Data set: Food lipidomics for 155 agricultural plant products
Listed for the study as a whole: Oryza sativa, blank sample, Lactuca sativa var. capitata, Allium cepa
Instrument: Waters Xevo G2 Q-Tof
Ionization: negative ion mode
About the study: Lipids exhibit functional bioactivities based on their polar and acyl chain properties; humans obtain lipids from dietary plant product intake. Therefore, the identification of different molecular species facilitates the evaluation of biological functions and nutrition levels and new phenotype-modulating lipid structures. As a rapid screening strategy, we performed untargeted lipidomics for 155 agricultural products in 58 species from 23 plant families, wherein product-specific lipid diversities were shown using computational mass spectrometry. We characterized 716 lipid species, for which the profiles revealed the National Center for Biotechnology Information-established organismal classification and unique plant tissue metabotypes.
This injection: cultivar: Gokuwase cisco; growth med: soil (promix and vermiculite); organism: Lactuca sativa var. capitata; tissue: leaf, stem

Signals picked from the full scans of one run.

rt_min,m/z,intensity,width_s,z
13.59,106.0400,2.3e2,3,-
13.59,178.9786,2.1e2,3,-
13.59,166.9072,2.6e2,3,-
13.59,168.9042,1.6e2,1,-
13.60,187.8598,2.8e2,1,-
13.60,160.8465,2.0e2,1,-
13.61,234.7575,3.3e2,4,-
13.61,144.8810,1.6e2,3,-
13.61,206.9735,2.1e2,2,-
13.61,123.8968,1.9e2,2,-
13.62,230.7660,2.9e2,1,-
13.62,162.8418,2.1e2,2,-
13.62,102.9487,1.8e2,2,-
13.63,210.9464,4.0e2,2,-
13.63,136.8641,3.5e2,2,-
13.63,205.9347,2.4e2,1,-
13.63,276.7382,2.4e2,2,-
13.63,234.7637,2.1e2,2,-
13.64,166.9083,2.2e2,3,-
13.64,178.9754,2.0e2,1,-
13.64,295.0468,1.9e2,2,-
13.65,144.8781,2.4e2,2,-
13.65,203.9422,1.6e2,5,-
13.66,230.7694,2.5e2,2,-
13.66,109.0410,5.1e2,2,-
13.67,180.8446,3.8e2,4,-
13.67,210.9031,2.4e2,2,-
13.68,166.9045,1.9e2,2,-
13.69,276.7431,3.0e2,6,-
13.69,102.9489,2.8e2,2,-
13.69,210.8963,2.1e2,3,-
13.69,299.0001,2.0e2,2,-
13.69,280.7367,1.8e2,2,-
13.69,132.8682,6.6e2,7,-
13.69,276.7367,1.5e2,2,-
13.69,146.9344,1.5e2,2,-
13.69,189.8543,1.5e2,2,-
13.70,106.0400,3.6e2,2,-
13.70,221.7982,1.5e2,1,-
13.71,143.8650,2.2e2,2,-
13.71,134.9874,1.6e2,2,-
13.71,234.7611,3.3e2,5,-
13.71,228.9736,3.5e2,1,-
13.72,214.8746,1.8e2,3,-
13.73,187.8624,4.5e2,3,-
13.73,203.9337,2.7e2,2,-
13.73,230.9803,1.8e2,2,-
13.73,166.9074,2.6e2,2,-
13.74,671.4792,2.5e2,2,-
13.74,320.7141,2.2e2,4,-
13.74,168.9040,1.7e2,1,-
13.74,251.9940,1.5e2,6,-
13.75,210.9516,5.1e2,2,-
13.75,162.9914,1.5e2,2,-
13.76,134.8685,4.0e2,2,-
13.76,203.9398,2.8e2,3,-
13.76,160.8393,2.2e2,1,-
13.76,123.9027,1.7e2,3,-
13.77,210.9472,5.7e2,2,-
13.77,162.8359,2.6e2,2,-
13.77,228.9792,3.2e2,4,-
13.77,205.9342,1.5e2,2,-
13.78,278.7430,2.1e2,3,-
13.78,168.9039,1.8e2,2,-
13.79,212.8925,1.9e2,1,-
13.79,170.8847,1.6e2,1,-
13.79,187.8584,2.5e2,3,-
13.79,178.9742,2.0e2,2,-
13.80,252.0000,1.5e2,2,-
13.80,176.8382,5.7e2,2,-
13.80,341.0482,3.2e2,2,-
13.80,160.8439,3.1e2,2,-
13.81,232.7638,4.7e2,3,-
13.81,210.9509,4.4e2,4,-
13.81,136.8652,3.1e2,3,-
13.81,144.8787,2.2e2,2,-
13.81,234.7655,3.2e2,2,-
13.81,206.9715,2.7e2,2,-
13.81,168.8871,2.7e2,3,-
13.81,232.7683,2.4e2,3,-
13.81,127.0545,1.5e2,1,-
13.83,182.9188,6.8e2,3,-
13.83,230.7695,1.7e2,2,-
13.83,136.8622,3.2e2,4,-
13.84,228.9820,4.6e2,2,-
13.84,320.7181,2.2e2,2,-
13.84,178.9749,2.7e2,2,-
13.85,320.7251,2.7e2,2,-
13.85,322.7184,2.5e2,3,-
13.85,295.0458,2.0e2,2,-
13.85,203.9430,1.8e2,2,-
13.86,276.7361,3.5e2,3,-
13.86,187.8630,2.5e2,2,-
13.86,278.7336,2.4e2,4,-
13.86,205.9371,2.0e2,3,-
13.86,180.8402,6.0e2,10,-
13.86,232.7638,2.7e2,3,-
13.87,106.0432,2.1e2,1,-
13.87,230.9784,1.6e2,2,-
13.88,134.9901,1.6e2,1,-
13.89,166.9075,2.2e2,2,-
13.89,187.8579,4.5e2,2,-
13.90,223.7978,2.7e2,3,-
13.90,120.0548,2.4e2,1,-
13.91,298.9977,2.7e2,2,-
13.91,278.7388,2.6e2,2,-
13.91,123.0529,2.3e2,2,-
13.91,102.9501,1.6e2,1,-
13.91,168.9046,2.1e2,3,-
13.91,162.8436,1.6e2,2,-
13.91,142.8826,1.7e2,2,-
13.91,251.9945,1.6e2,2,-
13.92,322.7156,3.0e2,5,-
13.92,146.9381,2.4e2,3,-
13.92,341.0533,2.1e2,3,-
13.92,134.0358,1.6e2,2,-
13.94,206.9681,1.7e2,3,-
13.94,109.0403,4.9e2,6,-
13.94,143.8624,3.8e2,2,-
13.95,214.8778,1.7e2,2,-
13.95,256.9560,2.5e2,2,-
13.96,178.9784,2.8e2,6,-
13.96,168.8891,2.7e2,3,-
13.97,306.9378,2.1e2,1,-
13.97,206.9736,3.8e2,6,-
13.97,184.9183,1.9e2,1,-
13.97,162.8384,3.3e2,2,-
13.98,203.9425,2.7e2,2,-
13.98,146.9361,2.3e2,2,-
13.99,695.4675,1.6e2,1,-
13.99,234.7632,2.4e2,2,-
13.99,295.0413,1.5e2,2,-
14.00,205.9345,1.5e2,2,-
14.00,166.9077,3.6e2,4,-
14.00,160.8414,2.6e2,4,-
14.00,693.4531,1.7e2,1,-
14.01,210.9481,5.7e2,3,-
14.01,252.9972,2.8e2,1,-
14.02,189.8557,2.8e2,2,-
14.02,276.7406,2.3e2,4,-
14.02,322.7176,2.6e2,5,-
14.02,695.4721,2.6e2,2,-
14.03,278.7489,2.7e2,2,-
14.03,110.0385,2.2e2,1,-
14.04,132.8680,6.3e2,9,-
14.04,136.8649,2.4e2,3,-
14.04,256.9528,2.3e2,2,-
14.04,341.0518,1.6e2,4,-
14.05,106.0409,1.8e2,7,-
14.05,671.4781,1.4e2,2,-
14.05,178.9777,3.0e2,2,-
14.05,137.0061,2.6e2,1,-
14.05,203.9375,2.0e2,3,-
14.05,210.9478,5.4e2,3,-
14.05,693.4406,3.0e2,2,-
14.05,174.9544,1.6e2,3,-
14.07,189.8606,2.8e2,2,-
14.07,123.9064,1.6e2,1,-
14.07,320.7132,3.8e2,1,-
14.07,109.0434,3.3e2,1,-
14.07,146.9388,2.6e2,2,-
14.07,141.8675,1.8e2,2,-
14.08,232.7644,5.0e2,1,-
14.08,174.9591,3.3e2,3,-
14.08,180.8427,6.2e2,3,-
14.08,162.8399,3.4e2,4,-
14.09,160.8404,4.7e2,2,-
14.09,136.8664,3.3e2,2,-
14.09,137.0100,1.9e2,4,-
14.09,166.9096,1.6e2,2,-
14.10,206.9751,2.5e2,2,-
14.10,187.8630,4.2e2,4,-
14.11,234.7601,3.2e2,2,-
14.11,136.8617,2.4e2,3,-
14.12,141.8689,2.4e2,2,-
14.12,251.9994,2.1e2,1,-
14.12,166.9072,2.0e2,1,-
14.13,168.9084,4.3e2,1,-
14.14,139.8960,1.6e2,2,-
14.14,228.9787,2.9e2,2,-
14.14,203.9438,2.7e2,1,-
14.15,206.9708,2.2e2,3,-
14.15,252.9980,2.2e2,1,-
14.15,144.8761,1.6e2,2,-
14.15,132.8670,5.7e2,5,-
14.16,166.9077,1.5e2,1,-
14.16,234.7585,1.5e2,3,-
14.16,210.9528,4.8e2,5,-
14.17,203.9344,4.4e2,1,-
14.17,162.8376,3.8e2,2,-
14.17,230.9741,2.1e2,5,-
14.17,341.0514,2.1e2,3,-
14.18,166.9107,1.5e2,1,-
14.19,184.9187,3.8e2,1,-
14.20,187.8600,4.4e2,2,-
14.20,137.0086,4.1e2,2,-
14.20,206.9726,5.3e2,2,-
14.21,132.8634,4.5e2,2,-
14.21,322.7152,2.5e2,3,-
14.21,278.7381,2.0e2,4,-
14.22,184.9176,2.0e2,3,-
14.24,160.8436,3.3e2,2,-
14.24,189.8561,2.3e2,2,-
14.25,341.0422,2.2e2,2,-
14.25,276.7391,2.2e2,3,-
14.25,141.8681,2.7e2,1,-
14.25,256.9553,2.5e2,2,-
14.26,205.9390,1.8e2,2,-
14.26,232.7623,1.7e2,2,-
14.27,180.8372,5.8e2,2,-
14.27,174.9558,1.9e2,2,-
14.27,168.9056,1.8e2,1,-
14.27,166.9074,2.0e2,2,-
14.27,210.9492,6.8e2,7,-
14.27,176.8436,6.1e2,3,-
14.27,162.8407,3.4e2,4,-
14.27,142.8818,1.5e2,2,-
14.28,232.7693,1.9e2,6,-
14.28,197.8072,1.5e2,1,-
14.29,214.8803,1.6e2,3,-
14.29,141.8691,1.5e2,1,-
14.30,210.9457,5.1e2,1,-
14.30,168.8887,2.9e2,4,-
14.30,206.9755,3.2e2,3,-
14.30,146.9388,2.4e2,4,-
14.31,144.8798,2.7e2,4,-
14.31,162.8375,3.6e2,4,-
14.31,160.8389,3.2e2,3,-
14.31,137.0061,2.5e2,1,-
14.32,178.9764,2.5e2,4,-
14.32,146.9413,3.1e2,1,-
14.33,210.9503,6.1e2,1,-
14.33,232.7603,2.6e2,2,-
14.34,136.8640,3.1e2,4,-
14.34,278.7458,2.1e2,3,-
14.34,124.0540,1.8e2,2,-
14.34,234.7611,1.6e2,2,-
14.34,160.8433,4.8e2,2,-
14.34,189.8571,3.9e2,1,-
14.34,318.7193,2.0e2,2,-
14.35,206.9731,4.1e2,5,-
14.35,322.7158,4.6e2,1,-
14.35,320.7128,2.2e2,1,-
14.36,144.8768,3.1e2,1,-
14.36,320.7209,2.2e2,3,-
14.36,324.7124,1.7e2,2,-
14.38,123.0563,2.2e2,2,-
14.39,232.7657,2.1e2,2,-
14.39,184.9227,2.0e2,2,-
14.39,162.8384,4.9e2,4,-
14.39,216.8769,2.0e2,1,-
14.40,187.8616,5.1e2,2,-
14.40,141.8666,2.2e2,3,-
14.40,134.9891,1.6e2,4,-
14.40,295.0405,1.7e2,3,-
14.41,276.7394,3.5e2,4,-
14.41,324.7119,2.0e2,2,-
14.41,146.9610,1.7e2,1,-
14.42,206.9761,2.2e2,1,-
14.42,320.7205,4.4e2,1,-
14.42,146.9360,3.4e2,1,-
14.42,322.7144,2.8e2,4,-
14.42,106.0429,2.6e2,5,-
14.43,132.8700,6.5e2,5,-
14.43,162.8415,2.3e2,2,-
14.43,136.8641,2.4e2,2,-
14.44,184.9508,2.2e2,2,-
14.44,221.8436,1.8e2,3,-
14.44,102.9488,1.6e2,2,-
14.45,134.8715,2.6e2,2,-
14.45,203.9408,1.6e2,2,-
14.46,176.8415,6.4e2,2,-
14.46,210.9512,5.9e2,4,-
14.46,143.8665,2.0e2,3,-
14.46,134.8627,4.4e2,2,-
14.47,106.0404,2.3e2,1,-
14.48,178.9800,4.2e2,2,-
14.48,256.9486,1.6e2,1,-
